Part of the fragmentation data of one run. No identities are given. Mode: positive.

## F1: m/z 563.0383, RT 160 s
m/e;I %
279.090;4
293.015;100
294.015;11
295.011;9
308.985;7
311.024;8
326.991;6
345.003;11
363.011;8
365.014;4

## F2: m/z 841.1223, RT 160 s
m/e;I %
293.014;46
294.015;6
295.012;5
301.073;100
302.077;16
303.073;5

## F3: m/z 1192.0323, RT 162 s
m/e;I %
271.031;100
272.035;11
273.029;10
293.010;6
314.992;6
606.986;3
871.587;3
922.011;41
923.010;12

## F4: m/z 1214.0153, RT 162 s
m/e;I %
293.013;100
294.014;16
295.008;13
311.027;7
314.986;3
643.939;3
943.987;14
951.863;4
999.881;4
1109.806;3

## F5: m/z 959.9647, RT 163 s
m/e;I %
314.996;23
337.022;19
362.031;17
396.468;18
451.502;17
706.200;21
714.865;19
750.615;20
902.005;16
957.984;100

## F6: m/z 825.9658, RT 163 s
m/e;I %
293.017;4
295.009;3
307.980;4
363.019;4
455.040;5
481.880;4
553.133;4
598.939;3
822.014;6
825.963;100

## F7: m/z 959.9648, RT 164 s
m/e;I %
426.476;11
507.490;12
533.811;8
556.802;7
562.806;8
652.831;8
718.067;9
744.915;9
902.004;11
957.990;100

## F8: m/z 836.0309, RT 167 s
m/e;I %
366.841;11
480.693;10
536.683;9
541.972;9
606.881;13
658.998;9
708.812;10
808.002;62
809.006;19
836.035;100

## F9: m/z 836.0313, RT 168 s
m/e;I %
223.094;8
250.040;13
275.999;10
446.792;11
554.912;8
568.075;9
638.823;9
746.469;11
807.999;100
836.033;74

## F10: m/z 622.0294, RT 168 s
m/e;I %
256.996;11
291.918;12
414.059;11
423.930;10
445.168;11
449.844;13
545.963;12
558.026;15
560.994;10
622.029;100

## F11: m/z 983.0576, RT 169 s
m/e;I %
546.599;7
624.911;7
720.734;8
752.211;8
811.110;8
922.008;100
923.011;18
923.070;8
924.008;11
943.987;10

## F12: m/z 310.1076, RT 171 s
m/e;I %
182.061;5
210.057;15
210.092;11
211.094;4
238.087;71
239.090;17
282.076;100
283.080;24
310.108;43

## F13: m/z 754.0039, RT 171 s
m/e;I %
254.918;8
281.195;6
442.486;6
448.992;8
450.963;6
588.006;6
607.297;6
711.956;100
712.956;11
713.946;22

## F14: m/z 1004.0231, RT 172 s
m/e;I %
394.924;11
438.327;12
510.513;12
547.512;13
674.933;10
739.008;13
922.008;16
922.046;11
943.994;100
944.997;32

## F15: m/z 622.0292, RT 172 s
m/e;I %
241.013;11
321.013;10
359.206;8
371.960;8
402.819;10
445.002;10
447.981;8
493.096;8
556.967;8
622.028;100

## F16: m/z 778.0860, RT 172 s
m/e;I %
408.788;12
412.166;10
463.513;19
527.868;11
561.973;12
596.906;10
643.891;10
659.248;10
693.993;100
694.976;11

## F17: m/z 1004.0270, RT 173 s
m/e;I %
310.985;10
552.512;9
560.153;10
628.823;8
868.859;15
894.653;9
922.026;20
943.993;100
945.009;14
968.643;9

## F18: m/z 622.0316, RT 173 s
m/e;I %
393.975;14
403.323;9
415.962;15
418.908;10
455.995;10
477.985;12
522.723;9
524.850;10
540.002;17
622.027;100

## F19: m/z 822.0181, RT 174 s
m/e;I %
460.881;16
460.985;22
493.006;22
527.210;20
534.854;23
647.824;19
648.842;20
656.073;19
693.941;34
822.020;100

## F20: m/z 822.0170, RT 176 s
m/e;I %
340.939;12
409.166;9
539.005;10
551.880;11
606.966;9
632.847;12
665.335;11
693.944;16
769.935;11
822.015;100

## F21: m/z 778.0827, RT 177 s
m/e;I %
452.936;10
460.910;8
463.413;12
495.007;10
553.954;8
581.225;10
582.936;9
590.962;10
693.988;100
735.935;8

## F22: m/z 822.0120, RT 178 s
m/e;I %
239.993;84
301.056;82
324.974;71
359.198;71
457.984;73
573.032;67
590.185;69
645.394;66
704.873;100
805.298;64

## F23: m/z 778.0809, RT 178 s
m/e;I %
299.111;15
304.781;16
317.078;13
342.984;14
396.960;13
482.945;20
500.882;19
559.067;14
693.992;100
694.990;36

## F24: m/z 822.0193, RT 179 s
m/e;I %
271.150;10
321.007;12
475.953;11
476.845;11
523.804;11
591.865;10
602.450;11
620.791;10
636.815;12
822.013;100

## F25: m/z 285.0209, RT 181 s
m/e;I %
177.163;18
179.038;13
184.071;38
185.080;17
191.960;14
195.173;21
219.043;100
220.041;16
221.041;17
285.024;17

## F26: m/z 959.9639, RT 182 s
m/e;I %
307.008;20
308.003;11
308.995;20
403.172;11
480.977;10
554.900;13
590.887;11
627.987;14
646.969;15
957.985;100

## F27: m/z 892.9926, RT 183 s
m/e;I %
285.020;55
307.000;22
377.001;24
482.983;25
606.981;43
608.976;23
624.992;100
625.990;31
626.990;97
627.987;23

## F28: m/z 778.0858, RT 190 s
m/e;I %
264.888;11
284.998;10
317.946;10
424.481;15
450.959;18
485.384;14
490.999;10
620.981;10
693.994;100
694.990;11

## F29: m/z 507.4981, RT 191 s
m/e;I %
177.978;35
281.959;39
385.474;32
390.008;30
400.993;34
424.467;100
424.974;32
442.480;95
480.482;51
507.496;78

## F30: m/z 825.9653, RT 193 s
m/e;I %
288.038;3
484.906;3
529.106;3
600.816;3
654.891;3
669.637;5
689.993;4
822.025;8
823.004;7
825.963;100

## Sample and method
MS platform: maXis
Run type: standard
Method: C18 reversed phase, ESI, maXis Q-TOF
Project: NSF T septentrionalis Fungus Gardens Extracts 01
